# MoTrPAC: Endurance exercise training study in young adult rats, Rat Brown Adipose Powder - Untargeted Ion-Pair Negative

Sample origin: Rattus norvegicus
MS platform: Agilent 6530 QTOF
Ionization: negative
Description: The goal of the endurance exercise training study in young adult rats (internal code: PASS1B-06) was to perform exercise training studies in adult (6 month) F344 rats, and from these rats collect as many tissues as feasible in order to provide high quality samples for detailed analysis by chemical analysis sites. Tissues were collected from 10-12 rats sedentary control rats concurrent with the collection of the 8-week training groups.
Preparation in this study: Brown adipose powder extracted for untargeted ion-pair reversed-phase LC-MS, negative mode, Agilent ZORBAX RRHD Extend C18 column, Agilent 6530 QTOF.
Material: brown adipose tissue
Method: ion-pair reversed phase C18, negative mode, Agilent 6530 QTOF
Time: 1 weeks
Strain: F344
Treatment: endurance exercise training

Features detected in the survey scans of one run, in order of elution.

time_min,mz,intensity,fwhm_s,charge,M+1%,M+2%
0.14,450.918,2.2e3,8,-,-,-
0.25,656.954,2.3e3,23,-,-,-
0.30,562.984,2.5e3,35,-,-,-
0.30,499.987,2.2e3,16,-,-,-
0.39,658.936,2.7e3,48,-,-,-
0.39,614.922,2.2e3,15,-,-,-
0.42,550.889,3.4e3,50,-,-,-
0.47,638.969,2.7e3,39,-,-,-
0.50,552.884,3.0e3,9,1,31,-
0.50,614.913,2.1e3,7,-,-,-
0.52,492.946,3.0e3,32,-,-,-
0.52,618.921,2.9e3,33,-,-,-
0.62,698.932,2.2e3,19,-,-,-
0.62,528.908,2.1e3,12,-,-,-
0.62,456.928,2.1e3,14,-,-,-
0.64,536.916,2.8e3,32,-,-,-
0.65,558.960,3.6e3,49,-,-,-
0.67,600.950,2.4e3,18,-,-,-
0.67,370.919,2.2e3,28,-,-,-
0.75,416.938,2.1e3,25,-,-,-
0.79,528.901,2.5e3,17,-,-,-
0.84,216.854,4.0e3,21,-,-,-
0.84,545.008,2.0e3,14,-,-,-
0.85,368.919,2.6e3,15,-,-,-
0.87,546.988,2.6e3,30,-,-,-
0.87,594.933,2.1e3,42,-,-,-
0.89,558.950,2.6e3,9,-,-,-
0.90,370.912,2.4e3,12,-,-,-
0.90,117.929,2.1e3,25,-,-,-
0.94,616.935,2.6e3,11,-,-,-
0.95,532.921,2.5e3,23,-,-,-
1.02,982.995,8.0e3,7,-,-,-
1.04,519.977,5.4e3,5,-,-,-
1.04,759.973,4.7e3,6,-,-,-
1.04,633.063,4.0e3,6,-,-,-
1.05,683.987,5.2e3,4,-,-,-
1.07,495.981,8.7e3,6,-,-,-
1.09,1050.939,7.6e3,11,-,-,-
1.09,1124.984,7.5e3,6,-,-,-
1.09,143.029,4.0e3,5,-,-,-
1.10,716.946,1.1e4,6,-,-,-
1.10,798.955,1.1e4,6,-,-,-
1.10,994.922,9.8e3,5,-,-,-
1.10,978.947,9.6e3,6,-,-,-
1.10,158.998,8.0e3,5,-,-,-
1.10,1076.933,7.5e3,6,-,-,-
1.10,782.980,7.3e3,6,-,-,-
1.10,880.962,6.8e3,6,-,-,-
1.10,1123.976,6.2e3,6,-,-,-
1.10,962.969,5.0e3,6,-,-,-
1.10,1141.967,5.0e3,6,-,-,-
1.10,1195.952,4.0e3,5,-,-,-
1.12,1146.974,3.6e3,7,-,-,-
1.17,1106.927,9.7e3,8,1,42,-
1.17,168.075,5.1e3,4,-,-,-
1.17,981.018,3.7e3,8,-,-,-
1.22,74.025,7.0e3,3,-,-,-
1.22,127.052,6.0e3,4,-,-,-
1.22,284.098,5.1e3,3,-,-,-
1.24,271.004,7.3e3,4,-,-,-
1.24,286.978,6.7e3,3,-,-,-
1.25,589.093,1.1e4,4,-,-,-
1.25,383.110,5.2e3,4,-,-,-
1.25,81.954,2.9e3,8,-,-,-
1.25,521.034,2.6e3,4,-,-,-
1.25,537.006,2.4e3,4,-,-,-
1.27,616.131,9.9e3,4,-,-,-
1.27,714.108,7.6e3,4,-,-,-
1.27,503.047,3.3e3,5,-,-,-
1.27,432.129,2.2e3,4,-,-,-
1.29,299.103,8.9e3,4,-,-,-
1.29,1140.264,5.2e3,3,-,-,-
1.29,111.947,4.9e3,7,-,-,-
1.29,304.071,4.4e3,8,-,-,-
1.29,339.063,3.0e3,7,-,-,-
1.29,376.033,2.9e3,5,-,-,-
1.29,666.212,2.8e3,4,-,-,-
1.29,873.226,2.8e3,4,-,-,-
1.29,394.103,2.6e3,7,-,-,-
1.30,466.124,9.8e3,6,1,16,-
1.30,468.138,3.3e3,5,-,-,-
1.32,310.126,9.6e3,6,-,-,-
1.32,643.246,8.3e3,4,-,-,-
1.32,118.051,7.8e3,7,-,-,-
1.32,174.089,7.2e3,7,-,-,-
1.32,131.082,5.0e3,6,-,-,-
1.32,286.061,3.5e3,14,-,-,-
1.32,298.114,2.9e3,7,-,-,-
1.32,89.025,2.5e3,5,-,-,-
1.32,385.145,2.0e3,8,-,-,-
1.34,839.289,3.1e3,3,-,-,-
1.35,333.178,9.7e3,4,-,-,-
1.35,1045.011,5.2e3,5,-,-,-
1.35,166.029,5.1e3,5,-,-,-
1.35,334.080,4.1e3,5,-,-,-
1.35,426.131,3.8e3,4,-,-,-
1.35,472.179,3.3e3,5,-,-,-
1.35,157.037,3.0e3,5,-,-,-
1.35,119.036,2.2e3,8,-,-,-
1.37,283.114,6.3e3,6,-,-,-
1.37,277.059,3.9e3,6,-,-,-
1.37,368.158,3.1e3,7,-,-,-
1.37,360.153,3.0e3,3,-,-,-
1.37,355.094,2.8e3,5,-,-,-
1.39,98.007,9.3e3,4,-,-,-
1.39,582.184,7.8e3,4,-,-,-
1.39,59.014,6.9e3,19,-,-,-
1.39,484.195,5.8e3,4,-,-,-
1.39,169.008,5.0e3,4,-,-,-
1.39,536.163,2.9e3,6,-,-,-
1.40,271.105,5.4e3,7,-,-,-
1.40,307.074,3.7e3,7,-,-,-
1.40,303.132,2.9e3,4,-,-,-
1.40,222.098,2.5e3,5,-,-,-
1.40,212.066,2.4e3,4,-,-,-
1.40,304.077,2.3e3,8,-,-,-
1.42,168.043,7.1e3,16,-,-,-
1.42,269.123,4.8e3,7,-,-,-
1.42,280.140,4.4e3,4,-,-,-
1.42,417.130,3.9e3,8,-,-,-
1.42,103.041,3.6e3,5,-,-,-
1.42,346.057,3.0e3,18,-,-,-
1.42,617.152,2.6e3,6,-,-,-
1.42,96.970,2.1e3,15,-,-,-
1.42,474.140,2.1e3,6,-,-,-
1.42,637.215,2.1e3,6,-,-,-
1.42,346.016,2.1e3,5,-,-,-
1.44,299.138,8.7e3,10,1,18,-
1.44,121.089,6.0e3,7,-,-,-
1.44,418.137,5.8e3,7,1,38,-
1.44,464.097,5.4e3,15,-,-,-
1.44,99.009,4.7e3,10,-,-,-
1.44,142.999,4.1e3,11,-,-,-
1.44,287.008,3.7e3,9,-,-,-
1.44,448.094,3.1e3,6,-,-,-
1.44,611.144,3.0e3,10,-,-,-
1.44,408.148,2.9e3,7,-,-,-
1.44,293.063,2.5e3,8,-,-,-
1.44,394.191,2.4e3,4,-,-,-
1.44,368.080,2.4e3,6,-,-,-
1.44,245.078,2.3e3,6,-,-,-
1.45,279.073,9.6e3,10,-,-,-
1.45,406.149,7.2e3,6,-,-,-
1.45,331.119,6.0e3,8,1,22,40
1.45,349.092,5.7e3,10,1,28,49
1.45,413.125,4.4e3,8,-,-,-
1.45,388.176,4.3e3,7,-,-,-
1.45,129.019,4.1e3,11,-,-,-
1.45,225.100,2.8e3,16,-,-,-
1.45,214.181,2.8e3,10,-,-,-
1.45,289.070,2.7e3,7,-,-,-
1.45,434.102,2.6e3,8,-,-,-
1.45,295.047,2.5e3,12,-,-,-
1.45,545.208,2.4e3,5,-,-,-
1.45,470.178,2.4e3,8,-,-,-
1.47,173.009,6.8e3,12,-,-,-
1.47,112.988,4.3e3,12,-,-,-
1.47,431.094,4.0e3,9,-,-,-
1.47,488.152,3.3e3,7,-,-,-
1.47,337.135,3.1e3,5,-,-,-
1.47,111.009,2.6e3,9,-,-,-
1.47,452.072,2.5e3,9,-,-,-
1.47,260.150,2.4e3,8,-,-,-
1.47,145.013,2.4e3,7,-,-,-
1.47,343.162,2.4e3,7,-,-,-
1.47,436.058,2.2e3,11,-,-,-
1.47,393.193,2.2e3,6,-,-,-
1.49,198.075,7.9e3,11,-,-,-
1.49,274.061,7.7e3,10,1,18,-
1.49,296.135,6.9e3,9,-,-,-
1.49,239.115,5.3e3,18,-,-,-
1.49,292.034,4.9e3,12,-,-,-
1.49,356.065,3.9e3,11,-,-,-
1.49,355.059,3.8e3,10,-,-,-
1.49,280.077,3.3e3,11,-,-,-
1.49,232.012,2.7e3,12,-,-,-
1.49,495.127,2.4e3,10,-,-,-
1.49,442.073,2.3e3,12,-,-,-
1.50,374.037,4.2e3,9,-,-,-
1.50,377.044,2.9e3,10,1,41,30
1.50,294.030,2.7e3,10,-,-,-
1.50,458.044,2.3e3,13,-,-,-
1.50,263.069,2.1e3,8,-,-,-
1.52,456.041,2.6e3,8,-,-,-
1.54,313.010,3.1e3,14,-,-,-
1.55,486.078,2.9e3,16,-,-,-
1.55,395.014,2.1e3,10,-,-,-
1.57,314.027,3.8e3,14,-,-,-
1.57,318.985,3.5e3,20,-,-,-
1.57,627.097,3.2e3,14,-,-,-
1.57,647.164,2.4e3,14,-,-,-
1.60,239.938,2.7e3,16,-,-,-
1.62,303.013,9.2e3,17,1,21,-
1.62,281.031,6.3e3,9,-,-,-
1.62,222.015,5.1e3,16,-,-,-
1.62,379.000,3.8e3,7,-,-,-
1.62,255.952,2.8e3,13,-,-,-
1.62,466.012,2.7e3,10,1,42,-
1.62,768.114,2.1e3,13,-,-,-
1.63,444.032,4.7e3,9,-,-,-
